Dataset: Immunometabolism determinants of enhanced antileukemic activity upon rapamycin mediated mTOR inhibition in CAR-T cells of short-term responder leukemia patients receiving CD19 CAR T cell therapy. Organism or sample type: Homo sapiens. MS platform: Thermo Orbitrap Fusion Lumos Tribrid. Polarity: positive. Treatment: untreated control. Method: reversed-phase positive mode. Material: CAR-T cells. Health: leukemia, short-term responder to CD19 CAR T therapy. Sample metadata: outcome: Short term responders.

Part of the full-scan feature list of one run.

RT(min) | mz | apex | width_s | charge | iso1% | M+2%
16.96 | 291.9278 | 4.2e5 | 6 | - | - | -
16.96 | 302.8733 | 3.8e5 | 5 | - | - | -
16.96 | 181.0859 | 3.7e5 | 16 | - | - | -
16.96 | 787.6685 | 3.4e5 | 16 | - | - | -
16.96 | 301.1643 | 3.3e5 | 19 | - | - | -
16.97 | 207.0175 | 2.0e6 | 10 | - | - | -
16.97 | 275.9123 | 1.1e6 | 6 | - | - | -
16.97 | 143.9968 | 8.4e5 | 9 | - | - | -
16.97 | 158.9861 | 6.5e5 | 13 | - | - | -
16.97 | 102.5355 | 5.6e5 | 8 | - | - | -
16.97 | 154.0050 | 5.1e5 | 9 | - | - | -
16.97 | 145.9802 | 3.1e5 | 5 | - | - | -
16.98 | 255.9442 | 1.0e6 | 5 | - | - | -
16.98 | 314.9436 | 5.6e5 | 7 | - | - | -
16.98 | 300.8780 | 5.5e5 | 7 | - | - | -
16.98 | 220.9347 | 3.2e5 | 14 | - | - | -
16.98 | 312.3264 | 3.2e5 | 7 | - | - | -
17.00 | 798.5637 | 1.9e6 | 28 | 1 | 48 | -
17.00 | 806.5684 | 1.2e6 | 28 | - | - | -
17.00 | 824.5789 | 1.2e6 | 26 | 1 | 58 | -
17.00 | 784.5827 | 1.0e6 | 11 | 1 | 58 | -
17.00 | 454.4256 | 9.8e5 | 16 | 1 | 28 | -
17.00 | 759.5720 | 6.4e5 | 10 | - | - | -
17.00 | 412.7777 | 5.8e5 | 9 | - | - | -
17.00 | 112.9784 | 4.9e5 | 7 | - | - | -
17.00 | 337.1996 | 3.7e5 | 4 | - | - | -
17.00 | 368.8650 | 3.3e5 | 3 | - | - | -
17.00 | 822.5611 | 3.2e5 | 10 | - | - | -
17.00 | 271.9164 | 3.1e5 | 11 | - | - | -
17.00 | 464.2847 | 3.0e5 | 7 | - | - | -
17.00 | 299.0893 | 3.0e5 | 13 | - | - | -
17.00 | 185.1172 | 2.9e5 | 7 | - | - | -
17.01 | 223.9886 | 1.7e6 | 39 | - | - | -
17.01 | 111.0391 | 7.9e5 | 8 | - | - | -
17.01 | 181.9883 | 7.8e5 | 13 | - | - | -
17.01 | 140.9617 | 6.9e5 | 18 | - | - | -
17.01 | 451.2307 | 3.2e5 | 17 | - | - | -
17.02 | 139.0179 | 1.4e6 | 13 | - | - | -
17.02 | 112.9667 | 7.6e5 | 30 | - | - | -
17.02 | 467.2253 | 4.1e5 | 13 | - | - | -
17.02 | 571.3092 | 3.5e5 | 8 | - | - | -
17.02 | 776.5711 | 3.3e5 | 13 | - | - | -
17.02 | 287.0893 | 3.2e5 | 21 | - | - | -
17.02 | 341.1368 | 3.2e5 | 2 | - | - | -
17.02 | 153.9933 | 4.1e5 | 20 | - | - | -
17.02 | 789.6125 | 3.6e5 | 7 | - | - | -
17.02 | 734.5690 | 3.4e5 | 9 | - | - | -
17.04 | 459.2573 | 3.4e5 | 8 | - | - | -
17.05 | 417.2098 | 4.0e5 | 17 | - | - | -
17.05 | 757.5571 | 3.9e5 | 16 | - | - | -
17.05 | 531.2775 | 3.5e5 | 11 | - | - | -
17.05 | 182.9618 | 2.9e5 | 25 | - | - | -
17.05 | 403.1730 | 2.9e5 | 8 | - | - | -
17.06 | 109.5216 | 5.4e5 | 15 | - | - | -
17.08 | 443.2626 | 3.4e5 | 7 | - | - | -
17.08 | 341.1364 | 3.0e5 | 7 | - | - | -
17.08 | 388.2019 | 2.9e5 | 7 | - | - | -
17.08 | 399.2371 | 2.9e5 | 11 | - | - | -
17.14 | 522.3554 | 4.7e5 | 11 | - | - | -
17.15 | 165.9829 | 7.8e5 | 69 | - | - | -
17.16 | 112.5196 | 3.8e5 | 12 | - | - | -
17.17 | 168.0655 | 1.6e6 | 85 | - | - | -
17.17 | 119.0136 | 4.3e5 | 32 | - | - | -
17.18 | 195.9935 | 7.0e5 | 51 | - | - | -
17.23 | 496.3398 | 4.6e5 | 13 | - | - | -
17.28 | 154.9669 | 3.1e5 | 49 | - | - | -
17.30 | 126.9720 | 5.0e5 | 44 | - | - | -
17.32 | 132.0036 | 4.9e5 | 58 | - | - | -
17.37 | 147.0309 | 3.7e5 | 31 | - | - | -
17.41 | 113.9636 | 2.0e6 | 11 | - | - | -
17.41 | 352.2329 | 3.7e5 | 39 | - | - | -
17.49 | 173.0302 | 3.5e5 | 48 | - | - | -
17.50 | 128.9507 | 1.3e6 | 9 | - | - | -
17.55 | 128.9507 | 1.7e6 | 3 | - | - | -
17.59 | 118.0863 | 1.2e6 | 41 | - | - | -
17.59 | 145.0353 | 8.7e5 | 113 | - | - | -
17.60 | 137.9875 | 1.4e6 | 11 | - | - | -
17.62 | 490.8171 | 1.6e6 | 2 | - | - | -
17.62 | 508.8275 | 8.6e5 | 2 | - | - | -
17.62 | 467.8010 | 7.4e5 | 2 | - | - | -
17.62 | 527.8490 | 4.1e5 | 2 | - | - | -
17.64 | 112.0179 | 1.2e6 | 14 | - | - | -
17.64 | 130.9664 | 8.9e5 | 11 | - | - | -
17.66 | 138.9953 | 4.4e5 | 63 | - | - | -
17.73 | 115.9640 | 5.3e5 | 4 | - | - | -
17.74 | 110.0200 | 1.5e6 | 34 | - | - | -
17.74 | 111.9844 | 8.7e5 | 16 | - | - | -
17.77 | 115.9641 | 4.9e5 | 3 | - | - | -
17.78 | 139.0179 | 4.9e5 | 4 | - | - | -
17.80 | 114.9715 | 4.0e5 | 20 | - | - | -
17.82 | 115.9641 | 4.6e5 | 5 | - | - | -
17.87 | 130.0079 | 4.6e5 | 41 | - | - | -
17.89 | 112.0179 | 7.3e5 | 5 | - | - | -
17.90 | 184.0031 | 3.1e5 | 15 | - | - | -
17.91 | 199.9755 | 3.9e5 | 16 | - | - | -
17.92 | 115.9641 | 4.6e5 | 8 | - | - | -
17.93 | 139.0179 | 3.7e5 | 10 | - | - | -
17.94 | 143.0396 | 5.2e5 | 36 | - | - | -
17.96 | 282.9104 | 7.4e5 | 8 | 1 | 18 | -
17.96 | 102.0338 | 6.5e5 | 3 | - | - | -
17.97 | 172.9564 | 7.1e5 | 28 | - | - | -
17.97 | 286.8816 | 3.0e5 | 8 | - | - | -
17.99 | 258.8866 | 1.5e6 | 9 | - | - | -
17.99 | 241.8839 | 3.6e5 | 8 | - | - | -
18.04 | 130.9664 | 1.6e6 | 25 | - | - | -
18.04 | 115.9641 | 4.4e5 | 14 | - | - | -
18.05 | 114.9715 | 5.1e5 | 13 | - | - | -
18.07 | 111.9844 | 1.0e6 | 19 | 1 | 5 | -
18.07 | 102.0338 | 6.0e5 | 4 | - | - | -
18.11 | 112.0180 | 6.0e5 | 13 | - | - | -
18.13 | 111.9844 | 1.0e6 | 3 | - | - | -
18.13 | 139.0179 | 3.4e5 | 10 | - | - | -
18.14 | 130.9664 | 1.8e6 | 6 | - | - | -
18.14 | 110.0200 | 8.6e5 | 4 | - | - | -
18.14 | 114.9715 | 5.6e5 | 6 | - | - | -
18.14 | 102.0338 | 5.4e5 | 3 | - | - | -
18.14 | 149.9561 | 3.1e5 | 75 | - | - | -
18.15 | 125.9862 | 8.6e5 | 7 | - | - | -
18.16 | 112.0179 | 5.5e5 | 2 | - | - | -
18.17 | 227.9830 | 5.7e5 | 85 | - | - | -
18.17 | 102.0339 | 5.3e5 | 8 | - | - | -
18.18 | 111.9844 | 1.0e6 | 2 | - | - | -
18.22 | 110.0201 | 8.7e5 | 10 | - | - | -
18.22 | 112.0179 | 5.0e5 | 5 | - | - | -
18.24 | 125.9862 | 8.8e5 | 6 | - | - | -
18.24 | 167.9820 | 4.3e5 | 72 | - | - | -
18.24 | 111.9684 | 3.5e5 | 57 | - | - | -
18.26 | 146.9804 | 1.8e6 | 19 | - | - | -
18.26 | 100.5100 | 4.2e5 | 5 | - | - | -
18.29 | 111.9844 | 1.1e6 | 8 | - | - | -
18.29 | 112.0179 | 5.1e5 | 4 | - | - | -
18.30 | 114.9715 | 6.0e5 | 11 | - | - | -
18.30 | 102.0338 | 5.1e5 | 4 | - | - | -
18.31 | 100.5100 | 4.0e5 | 8 | - | - | -
18.36 | 114.9715 | 6.5e5 | 5 | - | - | -
18.36 | 112.0179 | 4.8e5 | 4 | - | - | -
18.36 | 115.9641 | 4.2e5 | 4 | - | - | -
18.37 | 303.8839 | 1.8e6 | 70 | - | - | -
18.38 | 204.9668 | 6.7e5 | 90 | - | - | -
18.39 | 111.9844 | 1.1e6 | 8 | - | - | -
18.41 | 139.0179 | 2.9e5 | 12 | - | - | -
18.42 | 125.9862 | 8.8e5 | 7 | - | - | -
18.42 | 123.0804 | 6.0e5 | 9 | - | - | -
18.43 | 139.9822 | 1.3e6 | 21 | - | - | -
18.43 | 111.0202 | 1.0e6 | 5 | - | - | -
18.43 | 110.0200 | 8.2e5 | 5 | - | - | -
18.43 | 123.0403 | 4.4e5 | 17 | - | - | -
18.43 | 275.8888 | 4.2e5 | 76 | - | - | -
18.43 | 100.5099 | 3.9e5 | 3 | - | - | -
18.44 | 114.9715 | 6.3e5 | 3 | - | - | -
18.46 | 139.9822 | 1.4e6 | 3 | - | - | -
18.47 | 130.9664 | 2.1e6 | 20 | - | - | -
18.47 | 110.0200 | 6.9e5 | 5 | - | - | -
18.47 | 293.8553 | 3.3e5 | 84 | - | - | -
18.48 | 112.0179 | 4.2e5 | 7 | - | - | -
18.52 | 111.0202 | 9.5e5 | 11 | - | - | -
18.52 | 114.9715 | 5.8e5 | 3 | - | - | -
18.52 | 146.9804 | 1.6e6 | 58 | - | - | -
18.52 | 125.9862 | 8.3e5 | 7 | - | - | -
18.52 | 100.5100 | 3.9e5 | 8 | - | - | -
18.56 | 110.0200 | 6.2e5 | 4 | - | - | -
18.56 | 115.9641 | 4.2e5 | 14 | - | - | -
18.57 | 123.0804 | 5.5e5 | 19 | - | - | -
18.58 | 114.9715 | 6.3e5 | 5 | - | - | -
18.59 | 139.9822 | 1.5e6 | 7 | - | - | -
18.61 | 111.9844 | 9.2e5 | 11 | 1 | 4 | -
18.62 | 110.0200 | 5.8e5 | 5 | - | - | -
18.62 | 123.0403 | 4.2e5 | 5 | - | - | -
18.63 | 125.9862 | 8.6e5 | 10 | - | - | -
18.63 | 100.5100 | 3.7e5 | 8 | - | - | -
18.66 | 111.0202 | 7.7e5 | 4 | - | - | -
18.68 | 139.9822 | 1.7e6 | 5 | - | - | -
18.69 | 115.9640 | 3.7e5 | 3 | - | - | -
18.70 | 110.0200 | 5.6e5 | 2 | - | - | -
18.72 | 114.9715 | 6.0e5 | 11 | - | - | -
18.73 | 111.0202 | 7.0e5 | 3 | - | - | -
18.75 | 111.9844 | 7.7e5 | 11 | 1 | 6 | -
18.75 | 115.9640 | 3.8e5 | 4 | - | - | -
18.75 | 123.0403 | 3.8e5 | 8 | - | - | -
18.75 | 122.0964 | 2.0e6 | 17 | - | - | -
18.75 | 138.0913 | 5.8e5 | 7 | - | - | -
18.75 | 102.0338 | 3.6e5 | 7 | - | - | -
18.75 | 111.9684 | 3.4e5 | 29 | - | - | -
18.76 | 110.0200 | 5.3e5 | 4 | - | - | -
18.78 | 125.9863 | 8.2e5 | 9 | - | - | -
18.78 | 158.9583 | 3.9e5 | 5 | - | - | -
18.78 | 100.5099 | 3.7e5 | 4 | - | - | -
18.80 | 110.0200 | 5.3e5 | 2 | - | - | -
18.81 | 111.0203 | 7.3e5 | 13 | - | - | -
18.84 | 110.0201 | 4.8e5 | 28 | - | - | -
18.85 | 130.9664 | 1.7e6 | 3 | - | - | -
18.88 | 125.9863 | 8.8e5 | 13 | - | - | -
18.91 | 102.0338 | 3.4e5 | 5 | - | - | -
18.92 | 123.0403 | 3.7e5 | 14 | 1 | 14 | -
18.94 | 111.9844 | 7.3e5 | 23 | - | - | -
18.94 | 114.9715 | 6.1e5 | 7 | - | - | -
18.94 | 100.5100 | 3.4e5 | 10 | - | - | -
18.97 | 111.0203 | 6.6e5 | 5 | - | - | -
18.97 | 102.0339 | 3.1e5 | 18 | - | - | -
18.98 | 118.0863 | 1.4e6 | 48 | - | - | -
18.98 | 130.0079 | 4.7e5 | 14 | - | - | -
18.99 | 114.9715 | 6.0e5 | 3 | - | - | -
19.01 | 130.9664 | 1.8e6 | 18 | - | - | -
19.03 | 115.9640 | 3.5e5 | 4 | - | - | -
19.04 | 122.0964 | 1.5e6 | 9 | - | - | -
19.06 | 111.0202 | 6.0e5 | 25 | - | - | -
19.09 | 125.9862 | 8.5e5 | 7 | - | - | -
19.12 | 114.9715 | 5.9e5 | 12 | - | - | -
19.12 | 115.9641 | 3.7e5 | 11 | - | - | -
19.18 | 100.5099 | 2.9e5 | 2 | - | - | -
19.20 | 130.9664 | 1.7e6 | 5 | - | - | -
19.21 | 122.0964 | 1.4e6 | 23 | - | - | -
19.21 | 111.9684 | 3.1e5 | 12 | - | - | -
19.22 | 123.0403 | 3.6e5 | 4 | - | - | -
19.27 | 123.0804 | 5.1e5 | 10 | - | - | -
19.27 | 130.0079 | 4.3e5 | 8 | - | - | -
19.29 | 125.9862 | 8.3e5 | 7 | - | - | -
19.29 | 114.9715 | 5.7e5 | 5 | - | - | -
19.29 | 100.5099 | 3.1e5 | 5 | - | - | -
19.31 | 130.9664 | 1.7e6 | 18 | - | - | -
19.32 | 118.0863 | 1.4e6 | 35 | - | - | -
19.32 | 123.0403 | 3.5e5 | 7 | - | - | -
19.34 | 115.9641 | 3.4e5 | 3 | - | - | -
19.42 | 123.0804 | 4.4e5 | 4 | - | - | -
19.45 | 125.9862 | 8.4e5 | 9 | - | - | -
19.47 | 123.0804 | 4.9e5 | 2 | - | - | -
19.48 | 111.0202 | 4.5e5 | 2 | - | - | -
19.48 | 130.0079 | 4.0e5 | 2 | - | - | -
19.48 | 111.9684 | 3.0e5 | 11 | - | - | -
19.53 | 130.0079 | 4.0e5 | 4 | - | - | -
19.53 | 115.9641 | 3.6e5 | 33 | - | - | -
19.58 | 122.0964 | 9.7e5 | 24 | - | - | -
19.58 | 130.0079 | 4.1e5 | 3 | - | - | -
19.59 | 111.0202 | 3.8e5 | 4 | - | - | -
19.63 | 130.9664 | 1.5e6 | 4 | - | - | -
19.63 | 125.9862 | 8.4e5 | 6 | - | - | -
19.63 | 111.9844 | 4.0e5 | 4 | - | - | -
19.68 | 158.9571 | 3.4e5 | 3 | - | - | -
19.69 | 123.0804 | 4.5e5 | 7 | - | - | -
19.72 | 130.9664 | 1.4e6 | 5 | - | - | -
19.78 | 123.0804 | 4.7e5 | 4 | - | - | -
19.78 | 130.0079 | 4.4e5 | 15 | - | - | -
19.82 | 123.0804 | 4.6e5 | 4 | - | - | -
19.93 | 123.0804 | 4.6e5 | 5 | - | - | -
